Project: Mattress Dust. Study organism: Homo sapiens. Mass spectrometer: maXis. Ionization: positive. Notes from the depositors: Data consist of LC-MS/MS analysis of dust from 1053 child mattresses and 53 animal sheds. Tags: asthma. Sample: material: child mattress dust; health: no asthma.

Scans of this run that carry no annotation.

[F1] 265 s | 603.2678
Vs [>60%]: 245.0684; 415.1647
S [25-60%]: 227.0571; 263.0777; 416.1669
M [5-25%]: 209.0467; 228.0632; 246.0723; 417.1688; 433.1787

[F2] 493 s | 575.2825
Vs [>60%]: 575.2809
M [5-25%]: 142.9367; 455.3348
W [<5%]: 456.3427; 495.3200

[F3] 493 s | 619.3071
Vs [>60%]: 619.3062
M [5-25%]: 499.3575; 617.3613
W [<5%]: 539.3510

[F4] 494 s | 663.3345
Vs [>60%]: 663.3349
M [5-25%]: 543.3826
W [<5%]: 133.0850; 544.3934

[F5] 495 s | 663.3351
Vs [>60%]: 663.3353
W [<5%]: 133.0830; 309.2798; 543.3815; 544.3817; 562.3972

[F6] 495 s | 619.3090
Vs [>60%]: 619.3080
M [5-25%]: 499.3592
W [<5%]: 133.0870; 500.3637; 617.3706

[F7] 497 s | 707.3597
Vs [>60%]: 707.3605
W [<5%]: 605.4290; 606.4202; 607.4207

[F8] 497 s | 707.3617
Vs [>60%]: 707.3596
M [5-25%]: 587.4122; 607.4282
W [<5%]: 605.4269

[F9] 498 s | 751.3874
Vs [>60%]: 751.3875
M [5-25%]: 650.4526
W [<5%]: 631.4435; 649.4437; 651.4470

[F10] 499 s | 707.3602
Vs [>60%]: 707.3613
M [5-25%]: 587.4174
W [<5%]: 177.1093; 337.2136

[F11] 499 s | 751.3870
Vs [>60%]: 751.3855
M [5-25%]: 631.4265
W [<5%]: 649.4406

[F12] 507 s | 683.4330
Vs [>60%]: 683.4324
M [5-25%]: 133.0849

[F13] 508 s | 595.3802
Vs [>60%]: 595.3810
W [<5%]: 133.0856

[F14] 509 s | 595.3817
Vs [>60%]: 595.3819
W [<5%]: 509.2725

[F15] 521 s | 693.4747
Vs [>60%]: 693.4750
W [<5%]: 133.0879

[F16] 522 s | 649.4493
Vs [>60%]: 649.4498
W [<5%]: 147.1045; 177.1102

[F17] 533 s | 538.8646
Vs [>60%]: 144.0748; 166.0905; 177.1115; 377.2133; 525.2823
S [25-60%]: 188.1083; 340.3229

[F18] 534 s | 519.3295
Vs [>60%]: 519.3301
S [25-60%]: 517.3666
M [5-25%]: 133.0867; 144.0765; 162.9897; 166.0896; 177.1112; 333.1872; 516.3293

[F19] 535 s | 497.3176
Vs [>60%]: 497.3170
M [5-25%]: 177.1117; 333.1839; 377.2121
W [<5%]: 133.0869; 144.0836; 166.0900; 417.1615; 427.2067; 494.8089

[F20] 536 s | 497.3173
Vs [>60%]: 497.3170
M [5-25%]: 144.0761; 333.1831
W [<5%]: 133.0868; 177.1111; 289.1483; 375.2001; 427.2035; 481.2541

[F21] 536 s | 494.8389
Vs [>60%]: 144.0748; 166.0886; 427.2008
S [25-60%]: 133.0863; 261.1257; 289.1576; 333.1896; 375.1953; 377.2093; 419.2199

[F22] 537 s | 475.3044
Vs [>60%]: 475.3024
S [25-60%]: 473.3405
M [5-25%]: 133.0833; 144.0762; 166.0912; 177.1110; 178.1128; 333.1840; 375.2086; 472.7960

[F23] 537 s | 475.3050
Vs [>60%]: 475.3054
M [5-25%]: 177.1123; 375.2165; 473.3444
W [<5%]: 133.0898; 333.1849; 419.2202

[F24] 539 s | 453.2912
Vs [>60%]: 453.2933
M [5-25%]: 177.1111; 289.1593; 450.7808

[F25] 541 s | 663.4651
Vs [>60%]: 663.4637
M [5-25%]: 133.0875

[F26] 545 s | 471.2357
Vs [>60%]: 471.2363
M [5-25%]: 142.9398; 391.2708

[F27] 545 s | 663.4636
Vs [>60%]: 663.4650

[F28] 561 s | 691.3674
Vs [>60%]: 691.3678
M [5-25%]: 691.4624

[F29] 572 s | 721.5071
Vs [>60%]: 721.5057

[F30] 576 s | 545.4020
Vs [>60%]: 545.4019

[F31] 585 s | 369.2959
Vs [>60%]: 369.2951
M [5-25%]: 311.2922

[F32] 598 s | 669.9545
Vs [>60%]: 144.0768; 188.1008; 377.2168
S [25-60%]: 133.0853; 166.0912; 177.1098; 210.1144; 289.1578; 311.2834; 515.3533

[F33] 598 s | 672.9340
Vs [>60%]: 672.9326
M [5-25%]: 133.0844; 144.0759; 166.0871; 177.1106

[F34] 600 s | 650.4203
Vs [>60%]: 647.4688; 650.4202
S [25-60%]: 648.4724
M [5-25%]: 133.0855; 144.0759; 188.1004
W [<5%]: 177.1109; 210.1095; 333.1855

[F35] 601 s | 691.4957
Vs [>60%]: 691.4951

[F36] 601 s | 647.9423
Vs [>60%]: 144.0754; 166.0895; 177.1129; 188.1020; 221.1404

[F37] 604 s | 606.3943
Vs [>60%]: 603.4435; 604.4454
M [5-25%]: 606.3922

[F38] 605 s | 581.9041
Vs [>60%]: 133.0859; 144.0779; 166.0899; 177.1107; 283.2621
S [25-60%]: 284.2631; 331.1791; 333.1898; 569.3204

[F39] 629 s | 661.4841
Vs [>60%]: 661.4849

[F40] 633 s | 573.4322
Vs [>60%]: 573.4342

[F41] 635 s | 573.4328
Vs [>60%]: 573.4319
W [<5%]: 571.4116

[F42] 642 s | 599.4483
Vs [>60%]: 599.4476
M [5-25%]: 135.0436

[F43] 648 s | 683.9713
Vs [>60%]: 144.0762; 177.1118
S [25-60%]: 133.0862; 166.0878; 188.1045; 419.2208
M [5-25%]: 175.0911; 178.1134; 333.1914; 377.2198

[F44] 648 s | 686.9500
Vs [>60%]: 686.9477
M [5-25%]: 133.0851; 166.0890; 177.1118; 188.1047; 333.1799; 377.2159
W [<5%]: 144.0773

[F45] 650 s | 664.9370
Vs [>60%]: 664.9348
M [5-25%]: 144.0743; 166.0910; 177.1098
W [<5%]: 133.0824; 188.1010; 221.1355; 377.2122; 455.3253

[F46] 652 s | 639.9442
Vs [>60%]: 133.0859; 144.0768; 177.1131
S [25-60%]: 155.0964; 188.1017; 221.1372; 283.2550; 333.1899; 377.2073; 463.2638

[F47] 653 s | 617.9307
Vs [>60%]: 133.0833; 144.0750; 615.4413
S [25-60%]: 166.0870; 177.1110; 221.1374; 333.1884; 377.2086; 421.2403
M [5-25%]: 457.3144

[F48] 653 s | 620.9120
Vs [>60%]: 620.9085
M [5-25%]: 133.0860; 144.0758; 177.1112
W [<5%]: 166.0945; 333.1869; 377.2115; 419.2178; 422.2386

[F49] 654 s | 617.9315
Vs [>60%]: 133.0841; 144.0758; 177.1101
S [25-60%]: 166.0875; 210.1128; 221.1360; 377.2075; 421.2318; 613.3379; 615.4403

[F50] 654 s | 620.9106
Vs [>60%]: 620.9124
M [5-25%]: 133.0831; 144.0736; 166.0891; 177.1100
W [<5%]: 188.1028

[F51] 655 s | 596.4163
Vs [>60%]: 133.0850; 177.1117
S [25-60%]: 144.0744; 166.0869; 188.1016; 221.1385; 289.1619; 333.1870; 377.2153

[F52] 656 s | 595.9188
Vs [>60%]: 133.0858; 144.0752; 177.1096
S [25-60%]: 166.0870; 188.1013; 199.1236; 221.1379; 333.1860; 377.2015; 421.2371

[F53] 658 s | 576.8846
Vs [>60%]: 576.8834
M [5-25%]: 133.0858; 144.0750; 166.0887; 177.1117; 188.1044; 333.1735; 421.2391

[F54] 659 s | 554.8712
Vs [>60%]: 554.8684
M [5-25%]: 144.0774; 166.0891; 421.2414; 525.2956

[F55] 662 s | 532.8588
Vs [>60%]: 532.8555
M [5-25%]: 177.1136

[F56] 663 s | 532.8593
Vs [>60%]: 532.8608
M [5-25%]: 133.0849; 144.0760; 525.2903

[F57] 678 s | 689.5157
Vs [>60%]: 689.5165
M [5-25%]: 687.5051

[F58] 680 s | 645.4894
Vs [>60%]: 645.4891
W [<5%]: 643.4615

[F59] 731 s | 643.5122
Vs [>60%]: 643.5121
M [5-25%]: 283.2593; 641.4941

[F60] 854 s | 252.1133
Vs [>60%]: 176.1423; 252.1126
S [25-60%]: 134.0948
M [5-25%]: 133.0870; 144.0788; 146.0952; 158.0947; 159.1019; 160.1104; 177.1448
